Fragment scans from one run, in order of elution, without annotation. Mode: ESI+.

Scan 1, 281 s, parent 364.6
(69.1, 2.2); (70.1, 5.6); (173.5, 7.9); (195.3, 4.1); (275.3, 3.3); (305.4, 5.6); (318.5, 4.5); (323.4, 4.4); (324.5, 4.5); (333.4, 7.4); (333.5, 5.4); (346.5, 4.4); (347.5, 9.1); (347.5, 14.0); (364.5, 19.1); (364.5, 55.7); (364.6, 100.0); (364.6, 5.9)

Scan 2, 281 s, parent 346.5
(72.2, 6.7); (86.2, 38.1); (89.1, 44.8); (90.2, 11.5); (91.2, 8.7); (133.2, 25.9); (134.2, 7.0); (134.2, 13.5); (135.2, 9.5); (185.3, 11.5); (311.4, 7.8); (315.4, 6.8); (329.5, 50.7); (346.5, 25.5); (346.5, 100.0); (346.6, 10.0)

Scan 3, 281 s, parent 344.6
(87.1, 3.2); (89.1, 100.0); (90.2, 3.2); (133.2, 65.4); (134.2, 2.7); (177.3, 15.9); (221.4, 3.5); (239.4, 4.0); (283.5, 3.9); (327.5, 59.1); (328.5, 9.3)

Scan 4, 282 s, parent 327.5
(87.1, 3.2); (89.1, 100.0); (90.2, 2.2); (133.2, 56.4); (173.5, 2.1); (177.3, 12.5); (221.4, 2.1); (283.5, 3.0); (310.4, 2.6); (327.5, 3.4); (327.5, 13.1)

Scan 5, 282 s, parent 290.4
(71.1, 2.5); (99.1, 100.0); (231.3, 6.1); (290.4, 32.5); (290.5, 18.1); (290.5, 4.2)

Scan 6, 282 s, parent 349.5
(109.2, 1.2); (124.2, 1.5); (173.5, 2.8); (289.4, 1.7); (304.4, 1.7); (308.5, 1.5); (309.5, 2.0); (317.4, 1.7); (331.5, 2.8); (331.5, 1.2); (332.4, 2.7); (332.5, 2.0); (332.5, 1.6); (349.4, 0.8); (349.5, 11.8); (349.5, 100.0); (349.6, 5.1)

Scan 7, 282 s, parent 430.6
(97.1, 11.9); (127.2, 14.7); (173.5, 23.9); (317.4, 30.6); (331.4, 31.3); (335.4, 19.7); (349.4, 27.9); (349.5, 64.2); (359.5, 32.3); (363.4, 11.8); (367.5, 28.4); (367.5, 39.8); (377.5, 29.0); (377.5, 86.1); (395.5, 52.1); (395.5, 100.0); (396.5, 25.9); (413.5, 32.5); (413.6, 58.0); (430.6, 29.6); (430.6, 58.8); (430.7, 22.9)

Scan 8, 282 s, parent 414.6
(75.1, 38.6); (127.2, 19.6); (141.2, 35.2); (155.2, 32.5); (169.2, 72.9); (201.3, 100.0); (319.4, 14.9); (333.4, 31.7); (333.5, 31.1); (343.4, 9.3); (343.5, 19.0); (351.5, 36.9); (361.4, 28.3); (361.5, 45.4); (365.4, 9.4); (379.5, 60.0); (379.5, 65.7); (396.5, 18.6); (397.5, 38.1); (397.5, 44.0); (414.5, 21.3); (414.6, 33.5)

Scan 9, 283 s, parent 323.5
(205.3, 12.8); (237.4, 17.8); (238.4, 12.7); (245.4, 6.6); (246.4, 7.3); (273.4, 16.4); (274.3, 4.6); (274.4, 6.6); (278.4, 6.7); (291.4, 18.8); (292.4, 8.3); (305.5, 22.3); (306.4, 7.6); (306.4, 17.1); (323.4, 20.6); (323.5, 100.0); (323.5, 41.5)

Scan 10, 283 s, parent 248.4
(59.1, 7.2); (91.1, 3.5); (93.2, 2.2); (104.2, 3.8); (120.2, 100.0); (150.2, 2.5); (163.2, 2.8); (191.3, 3.1); (191.3, 2.9); (191.3, 7.6); (205.3, 2.9); (219.3, 5.4); (233.3, 2.2); (233.4, 13.0); (234.3, 2.3); (234.3, 2.6)

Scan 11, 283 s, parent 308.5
(120.2, 9.6); (162.2, 3.6); (173.5, 4.8); (193.2, 2.0); (235.3, 3.1); (249.4, 3.8); (262.4, 2.5); (274.4, 4.3); (277.3, 3.7); (277.4, 5.3); (290.4, 2.7); (290.5, 6.5); (291.4, 11.5); (292.4, 2.6); (308.4, 4.1); (308.4, 3.4); (308.5, 13.0); (308.5, 100.0); (308.5, 31.2)

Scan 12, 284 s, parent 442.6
(97.1, 9.8); (173.5, 22.8); (303.4, 17.7); (317.4, 18.7); (331.4, 12.6); (345.4, 25.7); (345.5, 21.7); (349.4, 25.1); (363.5, 53.2); (363.5, 18.9); (373.5, 13.6); (373.5, 27.3); (377.5, 19.8); (381.5, 41.0); (391.5, 45.5); (391.5, 56.4); (395.5, 15.4); (409.5, 100.0); (409.6, 74.4); (427.5, 48.9); (427.6, 28.8)

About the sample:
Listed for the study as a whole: Synechococcus, environmental samples
Mass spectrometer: Orbitrap ID-X
Preparation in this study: Solid-phase extraction (PPL) of marine DOM and algal extracts; LC-MS/MS on Orbitrap ID-X, positive mode, data-dependent MS2.
Material: marine dissolved organic matter
Method: Orbitrap ID-X, positive mode, MS2
Extract: PPL solid-phase extraction
Data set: DOM Interlab-LCMS 2021 - lab13
